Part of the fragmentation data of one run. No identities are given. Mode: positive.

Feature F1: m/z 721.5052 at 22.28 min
380.279(151); 409.297(193); 439.474(81); 565.580(79); 579.676(146); 580.574(999); 581.392(59); 619.371(94); 653.432(94); 663.545(64); 685.696(54); 702.681(497); 703.693(883); 704.776(92)

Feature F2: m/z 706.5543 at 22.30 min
104.107(28); 151.061(13); 164.093(483); 165.097(123); 184.073(41); 706.547(999)

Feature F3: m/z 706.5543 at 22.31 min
151.058(22); 164.078(999); 165.053(294); 542.569(26); 687.707(38); 688.782(51)

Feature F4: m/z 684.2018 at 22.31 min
147.065(109); 149.044(137); 207.032(106); 221.084(424); 225.043(138); 266.998(79); 281.050(167); 341.017(999); 355.069(692); 359.028(427); 400.984(137); 429.087(666); 665.622(229); 666.602(107)

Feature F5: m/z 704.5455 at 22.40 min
163.987(999); 164.993(43); 563.583(204); 686.662(46)

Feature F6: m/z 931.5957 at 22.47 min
579.266(22); 593.276(536); 621.273(198); 652.288(397); 653.296(999); 857.556(40); 931.593(286)

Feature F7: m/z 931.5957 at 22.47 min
593.366(234); 621.385(29); 652.414(93); 653.390(999); 654.387(71); 857.640(122); 871.679(49); 899.599(124); 913.858(28)

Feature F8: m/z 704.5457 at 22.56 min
164.014(999); 165.041(26); 184.084(24); 378.361(29); 447.460(32); 549.570(27); 563.600(393); 667.626(41); 668.609(103); 672.754(25); 685.664(272); 686.650(638); 687.614(60); 688.290(70)

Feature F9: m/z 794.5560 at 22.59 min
164.002(999); 368.306(34); 378.307(56); 497.506(34); 498.454(29); 515.502(59); 516.501(64); 528.416(32); 631.513(36); 653.647(35); 716.610(29); 734.596(31); 758.873(42); 776.708(825)

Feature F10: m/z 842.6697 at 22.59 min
109.842(65); 150.134(89); 184.073(999); 185.077(193); 186.077(99); 273.755(64); 334.242(87); 340.832(62); 402.399(69); 676.857(84); 770.454(69); 824.650(95); 827.015(88); 842.677(539)

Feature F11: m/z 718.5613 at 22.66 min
164.056(433); 577.648(999); 699.648(58); 700.697(109)

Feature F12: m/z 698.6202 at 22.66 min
460.445(27); 488.507(59); 527.546(30); 662.707(28); 679.717(999); 680.626(944); 681.378(35)

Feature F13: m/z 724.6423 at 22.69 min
380.382(41); 486.521(50); 488.496(999); 489.462(124); 705.756(22); 706.736(55)

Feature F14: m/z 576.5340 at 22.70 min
245.210(66); 263.244(107); 270.264(84); 295.294(157); 306.287(437); 307.258(107); 313.314(111); 319.291(189); 320.300(59); 324.265(999); 338.297(170); 557.572(101); 558.565(436); 559.562(66)

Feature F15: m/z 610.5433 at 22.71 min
95.085(22); 258.243(21); 266.284(27); 272.258(96); 282.279(27); 284.294(32); 298.273(23); 320.331(154); 334.346(32); 338.341(221); 352.357(39); 574.555(106); 578.550(107); 592.565(999)

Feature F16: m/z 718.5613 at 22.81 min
164.024(405); 577.618(999); 658.599(41); 682.828(21); 699.732(118); 700.720(229); 701.656(21)

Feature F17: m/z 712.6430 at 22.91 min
442.446(21); 460.516(118); 474.491(75); 488.512(999); 489.492(61); 694.753(49)

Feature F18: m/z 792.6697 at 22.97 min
236.190(29); 482.531(257); 500.548(551); 510.549(251); 528.557(999); 529.579(23); 774.792(57)

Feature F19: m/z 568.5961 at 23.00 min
97.101(19); 111.117(13); 256.263(17); 267.268(108); 268.271(119); 269.274(23); 294.315(19); 296.330(19); 300.326(451); 301.329(13); 312.326(56); 326.341(14); 550.553(168); 568.601(999)

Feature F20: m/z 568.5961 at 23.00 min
267.290(189); 268.292(202); 269.268(22); 300.353(619); 301.304(46); 312.305(28); 550.653(999)

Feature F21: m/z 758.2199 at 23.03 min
147.065(270); 149.045(367); 207.032(129); 221.084(430); 225.043(150); 281.050(999); 299.061(375); 326.965(131); 341.017(706); 344.976(84); 355.069(380); 359.028(287); 415.036(461); 429.088(140)

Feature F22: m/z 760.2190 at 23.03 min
147.065(410); 149.045(539); 221.084(523); 281.051(999); 282.051(369); 283.048(483); 299.061(386); 341.017(558); 342.017(298); 343.015(469); 355.069(297); 357.067(257); 415.036(279); 417.034(389)

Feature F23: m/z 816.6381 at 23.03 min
183.987(999); 184.990(203); 185.951(70); 397.300(23); 398.386(37); 415.346(35); 416.417(63); 536.433(25); 537.464(27); 538.388(81); 539.379(130); 780.770(46); 798.695(307); 799.503(43)

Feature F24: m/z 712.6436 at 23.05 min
488.513(999); 489.449(160); 693.749(60); 694.749(85)

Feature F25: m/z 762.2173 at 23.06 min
147.065(98); 149.045(149); 184.073(999); 221.084(115); 223.080(80); 281.050(189); 282.051(118); 283.048(245); 301.058(80); 341.017(73); 343.015(195); 357.067(100); 361.026(80); 417.034(104)

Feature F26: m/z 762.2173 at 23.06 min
184.025(986); 281.012(614); 282.015(470); 283.013(999); 284.030(333); 430.116(208); 431.130(692); 432.125(314); 433.101(357); 504.159(212); 505.158(905); 506.133(756); 507.069(985); 744.905(458)

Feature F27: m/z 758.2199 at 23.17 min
147.065(282); 149.045(362); 207.032(133); 221.084(445); 225.043(152); 281.051(999); 299.061(409); 326.965(139); 341.017(714); 344.976(85); 355.069(394); 359.028(282); 415.036(445); 429.088(140)

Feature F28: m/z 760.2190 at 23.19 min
147.065(333); 149.045(494); 184.073(458); 221.084(517); 281.050(999); 282.051(354); 283.048(526); 299.061(386); 341.017(529); 342.017(273); 343.015(476); 355.069(290); 415.036(304); 417.034(372)

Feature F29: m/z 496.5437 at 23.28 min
240.221(132); 268.277(333); 296.298(214); 478.574(999)

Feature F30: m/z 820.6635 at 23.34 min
259.199(53); 276.230(59); 382.384(27); 478.481(63); 628.682(37); 640.673(999); 641.392(23); 642.679(146); 658.662(321); 802.744(93)

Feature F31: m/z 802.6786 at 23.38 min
183.981(999); 622.678(21); 633.590(24); 640.638(524); 715.619(40); 766.854(99); 770.641(25); 784.753(778); 785.758(77)

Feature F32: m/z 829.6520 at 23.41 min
184.073(999); 185.077(103); 411.362(111); 429.372(128); 517.258(123); 534.262(143); 535.270(375); 550.256(78); 551.265(366); 801.569(53); 811.552(57)

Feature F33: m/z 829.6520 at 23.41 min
183.988(76); 411.386(825); 429.385(999); 517.305(48); 534.333(69); 535.314(178); 536.392(40); 547.382(40); 550.586(25); 551.321(247); 565.337(30); 793.792(37); 811.692(356); 812.630(78)

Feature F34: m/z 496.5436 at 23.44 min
184.201(109); 212.216(84); 219.206(20); 240.295(363); 254.285(52); 268.316(999); 272.288(115); 440.384(169); 441.303(44); 480.532(41); 486.991(26)

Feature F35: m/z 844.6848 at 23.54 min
184.073(999); 185.076(143); 186.076(68); 280.261(56); 523.271(355); 537.244(45); 538.269(43); 539.265(290); 549.249(172); 566.252(249); 567.259(894); 664.623(116); 810.054(37); 827.542(82)

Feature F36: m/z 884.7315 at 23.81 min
547.338(39); 595.462(77); 606.437(100); 607.335(460); 609.425(99); 824.890(45); 826.872(39); 838.885(39); 848.750(107); 849.868(835); 852.884(54); 856.832(42); 866.747(999); 867.707(245)

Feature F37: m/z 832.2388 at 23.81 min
147.065(142); 149.045(183); 184.073(160); 221.084(449); 225.043(103); 266.999(143); 281.050(539); 285.009(115); 299.061(193); 341.017(277); 355.069(999); 359.028(117); 400.984(116); 415.036(213)

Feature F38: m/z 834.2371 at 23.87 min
147.065(307); 149.045(354); 221.084(715); 266.999(232); 281.051(686); 282.050(220); 283.048(236); 299.061(267); 341.016(321); 343.014(202); 355.069(999); 356.070(464); 357.067(625); 417.034(188)

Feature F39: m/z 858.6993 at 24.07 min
571.615(35); 580.376(137); 591.570(34); 592.454(31); 696.163(47); 696.783(717); 800.933(34); 812.865(31); 814.896(32); 822.815(101); 823.835(43); 826.686(48); 840.801(999); 841.812(118)

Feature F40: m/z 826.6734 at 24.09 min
184.073(999); 548.236(37); 826.673(111)

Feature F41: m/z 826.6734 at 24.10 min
183.995(171); 544.508(37); 548.343(54); 549.408(49); 571.646(42); 572.629(69); 582.595(24); 664.583(45); 682.676(47); 766.611(30); 790.844(99); 794.854(27); 808.795(999); 809.784(53)

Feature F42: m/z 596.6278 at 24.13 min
97.101(19); 256.263(18); 272.294(73); 284.295(35); 296.331(18); 300.326(156); 312.326(36); 322.346(20); 328.357(159); 340.357(40); 356.388(67); 560.574(19); 578.585(284); 596.634(999)

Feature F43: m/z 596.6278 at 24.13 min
272.322(79); 300.343(190); 328.395(214); 356.434(100); 564.684(31); 577.822(22); 578.706(999); 579.596(21)

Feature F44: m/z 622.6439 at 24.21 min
264.319(217); 265.308(85); 282.326(295); 300.331(443); 323.387(97); 586.737(52); 604.748(999); 605.757(53)

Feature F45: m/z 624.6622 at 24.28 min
265.271(14); 282.279(9); 283.282(14); 296.331(18); 300.289(14); 300.325(11); 301.293(21); 312.326(12); 352.394(15); 356.388(10); 368.388(15); 606.660(40); 607.658(10); 624.664(999)

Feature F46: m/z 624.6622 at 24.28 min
266.322(64); 268.333(56); 282.340(170); 284.335(45); 300.366(332); 301.371(266); 302.331(41); 324.404(94); 588.823(98); 605.832(539); 606.812(999)

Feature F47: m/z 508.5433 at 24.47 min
507.891(179); 508.652(999)

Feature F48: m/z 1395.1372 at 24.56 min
524.578(999); 525.800(24); 871.683(179); 1336.953(24); 1359.231(38); 1376.528(32); 1377.183(191); 1378.123(36)

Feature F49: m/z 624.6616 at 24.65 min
267.265(225); 268.273(214); 300.335(300); 301.366(32); 323.376(299); 324.359(399); 325.388(73); 328.398(25); 356.405(381); 357.392(41); 368.418(27); 588.718(77); 606.708(999); 607.561(25)

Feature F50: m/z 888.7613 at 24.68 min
95.085(41); 109.100(28); 165.091(75); 549.250(71); 550.252(200); 551.256(207); 589.434(29); 592.258(41); 593.266(32); 609.266(311); 610.272(999); 611.275(950); 853.707(70); 871.712(236)

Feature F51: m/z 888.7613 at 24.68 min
589.509(63); 592.380(39); 593.546(37); 607.496(94); 609.402(132); 610.335(432); 611.346(438); 843.770(40); 853.823(205); 854.842(92); 857.681(49); 870.967(110); 871.844(999); 872.832(184)

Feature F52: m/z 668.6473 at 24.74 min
252.268(18); 264.268(57); 265.270(74); 266.258(35); 282.278(99); 283.282(120); 284.285(44); 300.289(65); 301.292(91); 302.295(35); 385.386(20); 632.622(34); 650.634(147); 668.643(999)

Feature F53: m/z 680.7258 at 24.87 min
262.252(37); 263.238(54); 264.329(36); 280.349(66); 281.269(53); 298.262(41); 299.280(34); 398.429(61); 399.459(75); 643.762(80); 644.807(110); 661.792(758); 662.807(999); 663.799(125)

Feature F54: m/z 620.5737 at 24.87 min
149.141(55); 217.191(59); 231.182(56); 265.314(113); 284.320(59); 298.318(63); 321.344(152); 337.316(90); 354.427(85); 585.611(64); 592.730(999); 602.024(70); 602.689(663); 603.631(314)

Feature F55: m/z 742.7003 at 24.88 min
441.353(45); 472.483(73); 475.575(37); 681.825(32); 684.740(96); 686.576(35); 697.961(31); 705.812(33); 706.771(80); 707.722(40); 710.788(48); 723.781(444); 724.783(999); 725.763(182)

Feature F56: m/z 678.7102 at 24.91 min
245.213(23); 262.283(49); 263.269(33); 280.282(87); 298.278(58); 366.440(36); 440.496(40); 642.720(98); 660.726(999); 661.678(118)

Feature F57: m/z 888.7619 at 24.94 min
588.561(61); 589.605(94); 591.623(82); 592.548(79); 593.583(85); 595.625(61); 601.634(42); 609.394(139); 610.354(198); 852.916(146); 853.847(182); 860.770(47); 870.778(999); 871.785(741)

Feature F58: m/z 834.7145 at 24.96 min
545.488(42); 547.554(77); 563.522(171); 567.496(28); 569.513(61); 798.848(69); 799.798(87); 816.882(999); 817.793(175)

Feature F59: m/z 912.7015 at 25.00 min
259.179(123); 335.254(137); 337.369(60); 591.529(234); 593.526(301); 599.627(53); 615.573(130); 617.583(117); 619.535(521); 621.554(446); 877.833(105); 894.029(91); 895.005(483); 895.844(999)

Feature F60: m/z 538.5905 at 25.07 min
282.319(248); 296.315(271); 520.698(999); 521.669(164)

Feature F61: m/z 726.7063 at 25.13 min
470.406(21); 668.756(80); 670.741(31); 689.797(32); 690.854(71); 694.811(20); 707.765(327); 708.766(999); 709.732(78)

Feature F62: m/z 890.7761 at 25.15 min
260.179(46); 337.268(56); 593.481(65); 594.526(110); 595.544(183); 596.589(335); 597.553(436); 598.582(93); 599.560(131); 612.302(66); 854.850(64); 855.790(171); 872.850(779); 873.779(999)

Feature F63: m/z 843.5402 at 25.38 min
503.336(62); 565.305(999); 565.952(30); 577.430(38); 825.030(25); 825.855(75)

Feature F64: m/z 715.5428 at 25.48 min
187.048(38); 225.111(38); 227.071(61); 523.509(35); 529.564(68); 541.594(39); 577.492(33); 591.523(41); 633.631(29); 659.610(43); 678.845(41); 679.822(44); 696.778(999); 697.747(806)

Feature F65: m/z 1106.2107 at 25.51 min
296.330(25); 297.333(23); 535.603(21); 552.607(457); 553.610(999); 554.613(511)

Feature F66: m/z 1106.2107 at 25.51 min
552.858(566); 553.744(999); 554.657(472)

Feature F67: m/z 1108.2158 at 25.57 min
296.330(21); 297.334(31); 298.336(20); 552.607(172); 553.610(710); 554.613(999); 555.616(651); 556.618(167)

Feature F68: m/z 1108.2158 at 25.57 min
552.679(180); 553.669(691); 554.666(999); 555.649(639); 556.630(184); 1090.018(46)

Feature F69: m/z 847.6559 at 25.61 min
581.504(76); 593.407(24); 621.505(26); 635.552(45); 647.621(24); 689.626(106); 691.654(25); 811.883(82); 819.766(33); 829.174(335); 830.047(999)

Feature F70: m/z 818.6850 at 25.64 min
782.861(21); 786.886(269); 800.850(999); 801.583(45)

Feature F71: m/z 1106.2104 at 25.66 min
296.330(39); 297.334(28); 535.598(20); 552.606(521); 553.610(999); 554.613(514)

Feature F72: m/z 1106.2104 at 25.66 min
552.671(473); 553.712(999); 554.687(450)

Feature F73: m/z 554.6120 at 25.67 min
296.330(166); 297.334(230); 298.337(46); 300.325(19); 301.329(24); 535.599(119); 536.603(57); 554.613(999)

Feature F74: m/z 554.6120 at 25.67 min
535.845(999); 536.857(100)

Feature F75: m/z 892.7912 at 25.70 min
593.377(22); 594.535(49); 595.532(144); 596.540(306); 597.559(390); 598.560(125); 599.573(139); 600.561(34); 601.588(38); 857.682(109); 873.998(24); 875.130(277); 875.799(999); 876.533(32)

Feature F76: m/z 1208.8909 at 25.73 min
553.632(41); 659.659(28); 664.580(80); 697.733(27); 786.795(27); 835.933(309); 853.854(77); 930.691(33); 1150.935(43); 1172.886(85); 1176.876(46); 1190.126(98); 1191.088(999); 1191.894(61)

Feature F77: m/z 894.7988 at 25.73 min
596.552(136); 597.525(193); 598.533(351); 599.573(242); 600.515(58); 601.618(57); 617.535(309); 836.829(63); 849.758(74); 858.922(86); 859.892(120); 876.273(129); 876.993(965); 877.836(999)

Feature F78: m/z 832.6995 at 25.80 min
272.242(58); 397.405(108); 401.371(27); 566.539(21); 575.654(26); 576.617(37); 578.616(36); 786.720(23); 796.940(52); 797.811(83); 800.791(42); 814.858(999); 815.839(48)

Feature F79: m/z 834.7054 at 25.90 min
798.794(43); 802.899(53); 816.831(999); 817.728(37)

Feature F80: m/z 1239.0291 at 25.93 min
379.375(104); 397.309(90); 411.221(233); 609.238(80); 694.614(123); 793.029(107); 793.892(109); 807.808(60); 1023.843(70); 1203.121(124); 1207.235(85); 1220.560(216); 1221.229(999); 1222.190(190)

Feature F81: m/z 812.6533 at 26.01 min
534.262(347); 535.269(999)

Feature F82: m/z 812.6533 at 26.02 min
534.393(127); 535.343(999)

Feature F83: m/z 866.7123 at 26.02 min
566.505(149); 567.512(185); 569.535(89); 570.496(137); 571.506(149); 573.565(66); 599.572(214); 600.578(663); 601.582(787); 603.570(65); 831.775(138); 847.825(62); 848.839(340); 849.755(999)

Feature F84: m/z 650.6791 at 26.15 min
267.277(34); 295.303(710); 300.332(32); 323.368(999); 328.385(132); 351.405(97); 356.429(144); 618.747(63); 632.709(86)

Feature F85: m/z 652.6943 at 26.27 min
295.328(142); 296.318(135); 298.301(69); 323.359(174); 325.386(54); 328.407(64); 396.441(381); 410.467(312); 424.498(346); 438.502(271); 634.784(999); 635.835(119)

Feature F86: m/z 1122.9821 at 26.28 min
637.641(32); 692.602(35); 776.649(29); 840.772(45); 866.937(57); 960.911(30); 1023.132(28); 1065.028(29); 1069.016(30); 1087.259(132); 1088.127(98); 1094.999(29); 1105.008(999); 1105.997(63)

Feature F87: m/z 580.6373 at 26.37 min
268.338(120); 296.345(107); 562.828(999); 563.818(212)

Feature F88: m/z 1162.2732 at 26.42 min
580.638(485); 581.641(999); 582.644(480)

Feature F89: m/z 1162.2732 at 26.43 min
580.793(509); 581.741(999); 582.690(510)

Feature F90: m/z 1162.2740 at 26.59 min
563.630(20); 580.638(492); 581.641(999); 582.644(504)

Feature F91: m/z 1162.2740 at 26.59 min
580.752(556); 581.691(999); 582.654(570)

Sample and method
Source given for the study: soil microbial community
Acquired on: LTQ Orbitrap Velos Pro
Preparation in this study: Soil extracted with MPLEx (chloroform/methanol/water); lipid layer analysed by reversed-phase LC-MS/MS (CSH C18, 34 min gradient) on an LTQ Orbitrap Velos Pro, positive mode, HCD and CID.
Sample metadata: treatment: rewetting with water to 19% gravimetric water; material: arid grassland soil; time: 180 min after wet-up; method: LC-MS/MS positive mode, reversed-phase lipidomics
Title: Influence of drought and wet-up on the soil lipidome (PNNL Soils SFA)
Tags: soil lipidomics, drought, wet-up
Accession: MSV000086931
